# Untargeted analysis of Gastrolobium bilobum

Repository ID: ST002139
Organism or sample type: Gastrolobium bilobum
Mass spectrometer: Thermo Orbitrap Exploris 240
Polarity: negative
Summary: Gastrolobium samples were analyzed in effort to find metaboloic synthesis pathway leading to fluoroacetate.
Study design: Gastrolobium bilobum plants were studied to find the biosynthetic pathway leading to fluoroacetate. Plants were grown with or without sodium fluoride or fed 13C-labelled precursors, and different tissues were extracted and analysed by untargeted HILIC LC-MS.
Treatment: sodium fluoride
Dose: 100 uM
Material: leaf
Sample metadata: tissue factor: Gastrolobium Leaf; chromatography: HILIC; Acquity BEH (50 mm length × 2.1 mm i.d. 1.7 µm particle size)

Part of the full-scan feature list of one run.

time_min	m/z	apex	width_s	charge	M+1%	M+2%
2.28	608.8362	7.9e4	2	-	-	-
2.28	586.8536	7.2e4	1	-	-	-
2.28	158.9254	6.9e4	1	-	-	-
2.28	412.8824	5.8e5	2	-	-	-
2.28	196.8948	3.5e5	3	-	-	-
2.28	444.8196	2.1e5	3	-	-	-
2.28	207.0147	2.0e5	3	-	-	-
2.28	142.9751	4.5e5	2	-	-	-
2.28	335.8747	3.2e5	2	1	16	-
2.28	488.8774	2.8e5	1	-	-	-
2.28	510.8592	1.9e5	2	-	-	-
2.28	180.9812	1.0e5	1	-	-	-
2.28	132.0302	4.0e5	3	1	10	-
2.28	230.0070	1.5e5	2	-	-	-
2.29	78.9592	1.5e5	2	-	-	-
2.29	387.8463	1.4e5	2	-	-	-
2.29	224.8035	6.6e4	4	-	-	-
2.29	635.7962	6.0e4	2	-	-	-
2.29	289.8692	2.0e5	2	-	-	-
2.29	532.8409	1.2e5	2	-	-	-
2.29	243.8637	1.0e5	2	-	-	-
2.29	227.0587	9.2e4	4	-	-	-
2.29	460.9465	7.4e4	2	-	-	-
2.29	235.9030	7.0e4	2	-	-	-
2.29	307.0072	7.0e4	3	-	-	-
2.29	439.8177	5.7e4	1	-	-	-
2.29	178.9402	5.6e4	2	-	-	-
2.29	238.8976	1.4e5	2	-	-	-
2.29	138.8601	9.3e4	2	-	-	-
2.29	200.9863	8.0e4	4	-	-	-
2.29	98.9738	7.2e4	2	-	-	-
2.29	155.8742	6.6e4	5	-	-	-
2.29	260.9592	3.2e5	3	-	-	-
2.29	542.7966	1.1e5	2	-	-	-
2.29	662.7549	6.3e4	2	-	-	-
2.29	586.8073	6.0e4	2	-	-	-
2.30	230.9913	2.9e5	2	-	-	-
2.30	564.7784	7.9e4	3	-	-	-
2.30	630.8179	6.9e4	2	-	-	-
2.30	234.7614	6.4e4	2	-	-	-
2.30	233.0068	5.6e4	1	-	-	-
2.30	302.0280	5.4e4	1	-	-	-
2.30	210.9625	5.3e5	2	-	-	-
2.30	307.0435	1.1e5	2	-	-	-
2.30	317.0102	7.9e4	1	-	-	-
2.30	348.8433	6.1e4	4	-	-	-
2.30	331.9842	2.9e5	2	-	-	-
2.30	290.0365	1.7e5	1	1	33	-
2.30	196.9761	1.5e5	3	-	-	-
2.30	466.8013	5.9e4	2	-	-	-
2.31	233.9360	4.0e5	3	-	-	-
2.31	185.9473	1.4e5	2	-	-	-
2.31	294.8713	1.1e5	3	-	-	-
2.31	346.8427	1.0e5	2	-	-	-
2.31	198.9178	7.7e4	3	-	-	-
2.31	142.9445	5.4e4	3	-	-	-
2.31	226.8011	5.3e4	4	-	-	-
2.31	336.8874	1.3e5	2	-	-	-
2.31	168.9890	6.1e4	2	-	-	-
2.31	325.0775	6.0e4	1	-	-	-
2.31	305.9685	5.2e4	2	-	-	-
2.31	362.8754	6.1e5	3	1	25	-
2.31	233.9299	5.5e5	3	1	8	-
2.31	175.9418	1.1e5	2	-	-	-
2.31	157.9313	1.1e5	2	-	-	-
2.31	316.8533	1.0e5	2	-	-	-
2.31	368.8246	6.8e4	2	-	-	-
2.31	349.0365	6.2e4	4	-	-	-
2.32	333.0593	6.1e5	1	1	11	-
2.32	188.9415	2.4e5	3	-	-	-
2.32	186.9341	1.3e5	2	-	-	-
2.32	143.9521	1.0e5	2	-	-	-
2.32	228.0642	8.2e4	5	-	-	-
2.32	305.8851	7.8e4	2	-	-	-
2.32	431.0364	7.6e4	1	-	-	-
2.32	254.0518	6.3e5	2	1	8	-
2.32	93.0078	4.5e5	2	-	-	-
2.32	355.0458	1.0e5	2	-	-	-
2.32	264.8818	9.4e4	2	-	-	-
2.32	360.8809	7.6e4	3	-	-	-
2.32	242.8999	7.5e4	3	-	-	-
2.32	388.8758	6.3e4	2	-	-	-
2.32	126.9050	5.7e4	3	-	-	-
2.32	299.9191	1.5e5	2	-	-	-
2.32	266.8824	6.2e4	2	-	-	-
2.32	296.8719	5.7e4	3	-	-	-
2.32	357.1040	5.5e4	2	-	-	-
2.32	135.0299	1.7e5	3	-	-	-
2.32	248.9218	1.6e5	2	-	-	-
2.32	218.9654	1.5e5	3	-	-	-
2.32	159.8868	7.0e4	2	-	-	-
2.33	111.0088	7.9e4	4	-	-	-
2.33	202.0730	6.0e4	3	-	-	-
2.33	384.1229	5.8e4	2	-	-	-
2.33	68.9959	9.1e4	3	-	-	-
2.33	147.0187	5.4e4	2	-	-	-
2.33	305.0492	2.4e5	2	-	-	-
2.33	118.9926	1.6e5	6	-	-	-
2.33	254.0154	9.6e4	2	-	-	-
2.33	375.0521	4.8e5	3	-	-	-
2.33	383.1196	3.3e5	2	-	-	-
2.33	288.9547	7.7e4	2	-	-	-
2.33	226.9963	6.3e4	1	-	-	-
2.34	193.0353	5.8e4	3	-	-	-
2.34	89.0244	5.1e5	11	-	-	-
2.34	147.0299	3.3e5	3	-	-	-
2.34	154.0622	1.3e5	2	-	-	-
2.34	105.0193	8.8e4	1	-	-	-
2.34	445.1933	8.0e4	1	-	-	-
2.34	391.0403	7.9e4	1	-	-	-
2.34	344.9790	7.3e4	4	-	-	-
2.34	149.0455	4.7e5	1	-	-	-
2.34	271.0813	2.9e5	1	-	-	-
2.34	241.0919	2.6e5	1	-	-	-
2.34	131.0826	2.4e5	1	-	-	-
2.34	170.0572	2.1e5	1	-	-	-
2.34	293.0633	1.2e5	1	-	-	-
2.34	347.2162	1.0e5	1	-	-	-
2.34	393.2217	7.3e4	1	-	-	-
2.34	369.0584	6.6e4	1	-	-	-
2.34	72.9931	5.6e4	2	-	-	-
2.34	376.0554	5.4e4	3	-	-	-
2.34	163.0612	1.7e5	1	-	-	-
2.34	319.0349	1.2e5	1	-	-	-
2.34	219.1097	5.7e4	1	-	-	-
2.34	99.0088	5.5e4	1	-	-	-
2.35	237.0616	1.0e5	4	-	-	-
2.35	276.0336	8.0e4	2	-	-	-
2.35	182.9780	1.1e5	2	-	-	-
2.35	321.0352	9.2e4	1	-	-	-
2.35	259.0436	6.4e4	1	-	-	-
2.35	93.0079	4.9e5	3	-	-	-
2.35	226.9963	6.4e4	1	-	-	-
2.35	68.9959	1.2e5	2	-	-	-
2.36	266.8823	7.6e4	4	-	-	-
2.36	348.8208	6.4e4	2	-	-	-
2.36	104.9290	7.3e4	1	-	-	-
2.36	351.8675	5.7e4	2	-	-	-
2.36	311.1688	5.5e4	2	-	-	-
2.36	346.8252	8.4e4	2	-	-	-
2.36	490.7852	8.0e4	1	-	-	-
2.36	100.9048	6.2e4	1	-	-	-
2.36	200.8903	5.7e4	3	-	-	-
2.36	148.9188	3.9e5	2	-	-	-
2.36	102.9335	1.9e5	1	-	-	-
2.36	150.9164	5.6e4	2	-	-	-
2.37	340.8598	5.3e5	1	-	-	-
2.37	342.8548	4.3e5	1	1	8	31
2.37	148.9390	2.4e5	1	-	-	-
2.37	235.9261	2.1e5	1	-	-	-
2.37	209.9190	1.0e5	2	-	-	-
2.37	150.9345	9.9e4	1	-	-	-
2.37	408.8464	7.9e4	2	-	-	-
2.37	488.7891	7.6e4	1	-	-	-
2.37	357.8495	7.0e4	1	-	-	-
2.37	359.8453	5.6e4	1	-	-	-
2.37	492.7818	5.6e4	1	-	-	-
2.37	390.8408	5.2e4	1	-	-	-
2.37	130.9397	1.1e5	2	-	-	-
2.37	196.9219	9.5e4	2	-	-	-
2.37	285.9086	5.7e4	3	-	-	-
2.37	132.9352	5.3e4	1	-	-	-
2.37	198.8948	1.3e5	2	-	-	-
2.37	410.8423	6.2e4	2	-	-	-
2.37	239.9032	5.2e4	2	-	-	-
2.37	338.8590	2.0e5	2	-	-	-
2.37	68.9959	9.3e4	2	-	-	-
2.37	388.8416	6.5e4	3	-	-	-
2.37	262.9117	5.6e4	3	-	-	-
2.37	226.9092	5.2e4	2	-	-	-
2.38	260.9163	1.1e5	5	-	-	-
2.38	93.0079	4.9e5	3	-	-	-
2.39	227.0567	6.6e4	2	-	-	-
2.39	100.9048	5.6e4	2	-	-	-
2.40	227.0537	6.0e4	4	-	-	-
2.40	242.8998	5.4e4	5	-	-	-
2.40	68.9959	1.1e5	1	-	-	-
2.40	192.0595	1.8e5	3	-	-	-
2.40	196.8943	1.3e5	5	-	-	-
2.40	128.9596	7.4e4	6	-	-	-
2.40	229.0088	6.3e4	6	-	-	-
2.40	194.9466	5.2e4	4	-	-	-
2.41	182.9988	1.2e5	4	-	-	-
2.41	164.9570	1.1e5	5	-	-	-
2.41	159.8868	9.8e4	6	-	-	-
2.41	328.9038	6.0e4	6	-	-	-
2.42	332.8695	9.3e4	4	-	-	-
2.42	224.8034	7.3e4	3	-	-	-
2.42	161.8846	7.3e4	6	-	-	-
2.42	227.0581	6.6e4	3	-	-	-
2.42	310.8874	5.3e4	6	-	-	-
2.42	136.8631	4.4e5	5	-	-	-
2.42	182.9777	1.3e5	4	-	-	-
2.42	138.8601	9.4e4	5	-	-	-
2.43	142.8967	5.5e4	6	-	-	-
2.43	68.9959	1.2e5	2	-	-	-
2.43	232.9444	6.3e4	5	-	-	-
2.43	100.9050	7.5e4	2	-	-	-
2.43	98.9068	1.5e5	6	-	-	-
2.44	210.8842	6.2e4	4	-	-	-
2.44	100.9048	5.9e4	1	-	-	-
2.44	259.0436	5.4e4	5	-	-	-
2.44	232.7639	6.9e4	4	-	-	-
2.44	276.0338	6.4e4	5	-	-	-
2.44	180.9732	6.9e4	5	-	-	-
2.45	228.9791	7.0e4	1	-	-	-
2.45	93.0206	1.6e5	2	-	-	-
2.45	182.9780	1.2e5	2	-	-	-
2.45	129.9758	9.0e4	5	-	-	-
2.45	326.9033	1.4e5	5	-	-	-
2.45	68.9959	9.6e4	1	-	-	-
2.45	264.8819	9.4e4	5	-	-	-
2.45	145.9418	6.7e4	1	-	-	-
2.45	189.9315	1.7e5	4	-	-	-
2.45	472.8342	7.8e4	2	-	-	-
2.45	202.0730	6.2e4	4	-	-	-
2.45	349.8673	5.6e4	6	-	-	-
2.46	229.0088	6.7e4	2	-	-	-
2.46	394.8908	7.2e4	4	-	-	-
2.46	146.9660	4.6e5	5	-	-	-
2.46	318.9798	9.3e4	10	-	-	-
2.46	432.9840	6.2e4	1	-	-	-
2.46	401.0466	6.2e4	1	-	-	-
2.47	197.9632	1.3e5	4	-	-	-
2.47	386.8412	1.5e5	2	-	-	-
2.47	404.8463	7.6e4	2	-	-	-
2.47	335.8622	6.5e4	3	-	-	-
2.47	126.9050	6.3e4	3	-	-	-
2.47	258.9159	2.1e5	5	-	-	-
2.47	182.9782	1.1e5	4	-	-	-
2.47	320.8865	6.6e4	4	-	-	-
2.48	170.8708	4.5e5	2	-	-	-
2.48	224.9087	1.2e5	1	-	-	-
2.48	138.9069	7.6e4	1	-	-	-
2.48	197.8898	4.4e5	1	-	-	-
2.48	372.8963	1.1e5	1	-	-	-
2.48	128.8781	8.6e4	1	-	-	-
2.48	334.8634	6.5e4	1	-	-	-
2.48	335.8910	6.4e4	1	-	-	-
2.48	160.8928	5.2e4	1	-	-	-
2.48	294.9534	5.2e4	1	-	-	-
2.48	336.8588	4.2e5	2	-	-	-
2.48	199.8868	1.6e5	1	-	-	-
2.48	285.9085	1.4e5	1	-	-	-
2.48	302.9136	1.1e5	1	-	-	-
2.48	153.9000	8.7e4	1	-	-	-
2.48	126.8810	8.6e4	1	-	-	-
2.48	450.8388	8.5e4	1	-	-	-
2.48	303.9122	8.2e4	1	-	-	-
2.48	175.9688	8.1e4	1	-	-	-
2.48	239.9030	6.6e4	1	-	-	-
2.48	206.9727	6.5e4	2	-	-	-
2.48	210.9500	5.5e4	1	-	-	-
2.48	275.8797	5.2e4	1	-	-	-
2.48	294.8801	3.2e5	1	1	16	48
2.48	235.9261	2.9e5	1	-	-	-
2.48	226.9660	2.5e5	1	1	17	-
2.48	321.8989	2.3e5	1	1	25	-
2.48	289.9491	2.3e5	1	1	28	26
2.48	182.8967	2.1e5	1	-	-	-
2.48	130.9837	1.6e5	2	-	-	-
2.48	188.9331	1.4e5	3	-	-	-
2.48	418.8894	1.4e5	1	1	34	42
2.48	225.8973	1.1e5	1	-	-	-
2.48	163.9287	9.7e4	1	-	-	-
2.48	188.8876	7.6e4	1	-	-	-
2.48	386.9394	6.9e4	1	-	-	-
2.48	187.8888	6.6e4	2	-	-	-
2.48	178.9043	6.1e4	1	-	-	-
2.48	100.9047	5.2e4	1	-	-	-
2.48	207.9186	4.5e5	1	-	-	-
2.48	136.9098	2.2e5	1	-	-	-
2.48	326.8301	1.6e5	1	-	-	-
2.48	98.9068	1.5e5	1	-	-	-
2.48	354.8913	1.1e5	1	-	-	-
2.48	328.8275	7.9e4	1	-	-	-
2.48	340.9462	6.9e4	1	-	-	-
2.48	229.0089	6.6e4	2	-	-	-
2.48	164.8361	6.4e4	1	-	-	-
2.48	142.8966	6.4e4	1	-	-	-
2.48	256.9552	5.6e4	1	-	-	-
2.49	172.8678	2.8e5	2	-	-	-
2.49	187.8610	1.7e5	2	-	-	-
2.49	189.8581	1.0e5	2	-	-	-
2.49	162.8934	7.4e4	1	-	-	-
2.49	162.8391	1.4e5	2	-	-	-
2.49	160.8420	1.4e5	2	-	-	-
2.49	218.9653	2.2e5	1	-	-	-
2.49	310.8652	8.6e4	1	-	-	-
2.49	112.9372	2.2e5	1	-	-	-
2.49	246.9877	8.4e4	2	-	-	-
2.50	187.9418	3.5e5	1	-	-	-
2.50	289.0236	3.0e5	1	-	-	-
2.50	216.9094	2.3e5	1	-	-	-
2.50	229.9371	2.0e5	1	-	-	-
2.50	254.8943	1.9e5	1	-	-	-
2.50	98.9643	1.5e5	1	-	-	-
2.50	198.9275	1.3e5	1	-	-	-
2.50	314.8764	1.1e5	1	-	-	-
2.50	233.9298	1.0e5	1	-	-	-
2.50	230.9817	9.9e4	1	-	-	-
2.50	164.9350	7.3e4	1	-	-	-
2.50	79.9577	7.1e4	1	-	-	-
2.50	232.9317	4.2e5	1	1	23	-
2.50	176.9168	3.7e5	1	-	-	-
2.50	346.8141	3.6e5	1	-	-	-
2.50	237.8880	2.9e5	1	-	-	-
2.50	314.8644	2.5e5	1	-	-	-
2.50	198.9190	2.0e5	1	-	-	-
2.50	210.9403	1.1e5	1	-	-	-
2.50	466.7647	7.2e4	1	-	-	-
2.50	390.8703	6.8e4	1	-	-	-
2.50	136.8631	3.4e5	16	-	-	-
2.50	120.0316	2.1e5	1	-	-	-
2.50	346.9785	1.8e5	2	-	-	-
2.50	97.9595	1.7e5	1	-	-	-
2.50	68.0016	1.2e5	1	-	-	-
2.50	262.9024	9.9e4	1	-	-	-
2.50	196.8564	9.3e4	1	-	-	-
2.50	202.0727	7.8e4	1	-	-	-
2.50	164.9475	5.6e4	1	-	-	-
2.50	191.0197	4.4e5	1	-	-	-
2.50	320.8276	4.3e5	1	-	-	-
2.50	317.8280	3.4e5	1	-	-	-
2.50	314.8290	2.4e5	1	-	-	-
2.50	319.8280	2.4e5	1	-	-	-
2.50	196.8848	2.1e5	2	-	-	-
2.50	133.0143	1.4e5	1	-	-	-
2.50	227.0596	1.2e5	1	-	-	-
2.50	294.8523	9.3e4	1	-	-	-
2.50	176.9336	6.1e4	1	-	-	-
2.50	270.8288	5.7e4	1	-	-	-
2.51	318.8269	3.4e5	0	-	-	-
2.51	168.9895	6.0e4	3	-	-	-
2.51	310.8654	7.6e4	1	-	-	-
2.51	220.9624	7.0e4	1	-	-	-
2.51	199.0068	6.2e4	2	-	-	-
2.51	162.8391	1.6e5	16	-	-	-
2.51	100.9046	5.5e4	1	-	-	-
2.51	189.8581	1.9e5	2	-	-	-
2.51	264.8723	8.9e4	1	-	-	-
2.51	342.8147	7.4e4	1	-	-	-
2.52	187.8610	2.8e5	4	-	-	-
2.52	214.8799	1.0e5	1	-	-	-
2.52	306.9069	5.7e4	5	-	-	-
2.52	229.0088	6.6e4	3	-	-	-
2.52	68.9960	1.1e5	1	-	-	-
2.52	321.8991	6.1e4	2	-	-	-
2.53	226.9660	8.7e4	4	-	-	-
2.53	272.9590	6.8e4	3	-	-	-
2.53	161.8846	6.0e4	4	-	-	-
2.53	227.0542	6.7e4	2	-	-	-
2.53	163.9288	9.5e4	16	-	-	-
2.53	191.9321	9.6e4	2	-	-	-
2.54	304.9087	3.2e5	4	-	-	-
2.54	354.8914	6.5e4	3	-	-	-
2.54	239.9031	5.8e4	5	-	-	-
2.54	338.8596	7.0e4	5	-	-	-
2.54	144.9433	6.8e4	4	-	-	-
2.54	195.8945	5.2e4	6	-	-	-
2.54	182.9991	1.1e5	2	-	-	-
2.54	159.8868	1.1e5	4	-	-	-
2.55	224.9087	1.3e5	4	-	-	-
2.55	100.9050	6.8e4	2	-	-	-
2.55	182.9802	1.2e5	4	-	-	-
2.55	326.9034	8.9e4	4	-	-	-
2.55	305.9103	6.1e4	4	-	-	-
2.55	196.8943	7.8e4	3	-	-	-
2.55	195.0511	5.4e4	1	-	-	-
2.55	191.0561	3.4e5	5	-	-	-
2.55	404.8463	7.8e4	4	-	-	-
2.55	80.0016	6.8e4	2	-	-	-
2.56	182.9778	1.3e5	10	-	-	-
2.56	340.8359	6.1e4	5	-	-	-
2.56	229.0087	5.9e4	1	-	-	-
2.56	164.8361	5.5e4	15	-	-	-
2.56	108.9356	6.5e4	6	-	-	-
2.56	294.8801	8.0e4	4	-	-	-
2.56	100.9050	9.7e4	1	-	-	-
2.56	183.0043	5.7e4	1	-	-	-
2.57	96.0203	6.5e4	3	-	-	-
2.57	89.0244	5.1e5	8	-	-	-
2.57	75.0087	1.6e5	22	-	-	-
2.57	232.7638	5.3e4	13	-	-	-
2.57	224.8034	5.2e4	9	-	-	-
2.57	138.9069	9.3e4	3	-	-	-
2.57	144.8945	6.0e4	8	-	-	-
2.58	207.9186	4.0e5	29	-	-	-
2.58	100.9049	6.5e4	2	-	-	-
2.58	182.9987	1.2e5	2	-	-	-
2.58	227.0602	5.9e4	2	-	-	-
2.59	328.8272	7.4e4	7	-	-	-
2.59	353.8490	5.4e4	11	-	-	-
2.59	190.8884	7.7e4	7	-	-	-
2.59	136.9098	3.1e5	16	-	-	-
2.59	102.9488	1.6e5	30	-	-	-
2.59	288.9366	1.2e5	6	-	-	-
2.59	240.0807	6.4e4	13	-	-	-
2.60	182.9992	1.1e5	2	-	-	-
2.60	126.9050	6.4e4	6	-	-	-
